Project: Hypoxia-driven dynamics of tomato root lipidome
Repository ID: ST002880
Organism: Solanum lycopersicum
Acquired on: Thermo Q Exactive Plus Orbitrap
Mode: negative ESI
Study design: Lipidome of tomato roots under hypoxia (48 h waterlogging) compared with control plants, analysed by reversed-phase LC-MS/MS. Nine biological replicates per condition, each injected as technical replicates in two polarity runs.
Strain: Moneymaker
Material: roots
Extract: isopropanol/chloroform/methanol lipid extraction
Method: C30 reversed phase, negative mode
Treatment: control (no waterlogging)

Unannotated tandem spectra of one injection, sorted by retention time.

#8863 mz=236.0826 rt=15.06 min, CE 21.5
78.0636[9];
91.9300[21];
103.9038[9];
103.9189[23];
135.9923[15];
174.0088[33];
176.0245[79];
178.0399[100];
232.7993[12];
236.0828[29]

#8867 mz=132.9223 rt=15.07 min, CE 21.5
100.9322[7];
115.9194[100];
116.9195[5];
132.9222[20]

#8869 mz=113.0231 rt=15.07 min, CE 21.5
68.9943[100]

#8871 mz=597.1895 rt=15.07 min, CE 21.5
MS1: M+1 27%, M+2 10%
71.0366[19];
100.9321[13];
112.9840[10];
115.9195[44];
158.9745[100];
181.8332[3];
313.3202[3];
318.8568[4]

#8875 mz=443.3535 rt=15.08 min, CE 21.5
51.6804[3];
57.7755[3];
70.8084[17];
72.4019[3];
85.9625[3];
443.3529[100]

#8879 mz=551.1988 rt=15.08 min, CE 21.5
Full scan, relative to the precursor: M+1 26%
68.9941[11];
112.9843[100];
150.8777[3];
408.9352[4];
523.1138[4]

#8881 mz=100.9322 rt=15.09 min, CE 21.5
99.9244[35];
100.8984[1];
100.9246[34];
100.9322[100]

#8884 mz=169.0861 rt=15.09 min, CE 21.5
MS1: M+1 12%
71.0486[9];
97.0644[3];
125.0595[8];
125.0958[100];
169.0861[46]

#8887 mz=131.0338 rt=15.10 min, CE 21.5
85.0644[24];
87.0436[63];
98.9376[9];
99.9245[30];
113.9248[100];
124.8893[7];
131.0337[30]

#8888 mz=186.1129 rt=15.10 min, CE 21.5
125.0959[61];
139.8883[3];
142.8969[11];
158.8922[21];
169.0872[3];
186.1127[100]

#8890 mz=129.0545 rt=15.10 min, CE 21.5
71.0025[84];
71.0067[52];
85.0279[100];
99.9243[51];
101.0228[34];
129.0544[28]

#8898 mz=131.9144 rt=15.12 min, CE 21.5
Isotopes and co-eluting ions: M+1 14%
71.0215[6];
99.9243[6];
100.9323[8];
115.9194[100]
